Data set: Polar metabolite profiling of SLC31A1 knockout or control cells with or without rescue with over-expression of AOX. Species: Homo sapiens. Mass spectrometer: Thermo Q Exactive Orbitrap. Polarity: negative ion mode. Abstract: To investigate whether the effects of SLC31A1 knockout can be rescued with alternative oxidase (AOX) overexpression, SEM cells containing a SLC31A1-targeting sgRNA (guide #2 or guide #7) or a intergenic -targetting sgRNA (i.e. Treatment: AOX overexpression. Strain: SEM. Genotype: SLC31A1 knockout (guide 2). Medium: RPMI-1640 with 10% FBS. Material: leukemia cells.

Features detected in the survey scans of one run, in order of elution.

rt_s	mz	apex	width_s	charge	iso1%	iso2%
522	381.110	1.4e5	12	-	-	-
522	278.999	1.4e5	6	-	-	-
522	479.086	1.3e5	7	-	-	-
522	357.027	1.3e5	4	-	-	-
522	390.075	1.3e5	4	-	-	-
522	319.068	1.2e5	4	-	-	-
523	608.161	4.1e5	12	1	20	7
523	523.075	1.1e5	7	1	28	-
523	433.132	7.5e4	12	-	-	-
524	86.000	1.0e6	6	-	-	-
524	263.041	4.4e5	10	-	-	-
524	379.052	2.4e5	4	-	-	-
524	499.093	1.9e5	7	-	-	-
524	535.074	1.6e5	25	-	-	-
524	422.067	1.5e5	4	-	-	-
525	456.088	3.8e5	16	-	-	-
525	271.004	2.3e5	12	-	-	-
525	557.143	1.0e5	13	-	-	-
525	335.043	1.5e6	4	-	-	-
525	126.003	8.2e5	12	-	-	-
525	432.128	7.2e5	10	-	-	-
525	448.079	2.6e5	7	-	-	-
525	374.082	2.5e5	4	-	-	-
527	73.029	7.6e5	12	-	-	-
527	391.053	4.4e5	4	-	-	-
527	437.021	3.7e5	4	1	6	-
528	322.022	8.6e5	10	-	-	-
528	182.010	6.8e5	111	-	-	-
528	226.996	4.8e5	4	-	-	-
528	350.049	4.6e5	7	-	-	-
529	117.008	7.3e5	10	-	-	-
529	471.071	3.9e5	9	-	-	-
529	389.073	3.8e5	4	-	-	-
529	243.015	3.4e5	4	-	-	-
529	311.062	3.2e5	4	-	-	-
531	393.014	4.5e5	19	-	-	-
531	174.779	1.1e6	12	-	-	-
531	332.076	9.6e5	9	-	-	-
531	375.003	8.8e5	20	-	-	-
531	208.986	8.3e5	7	-	-	-
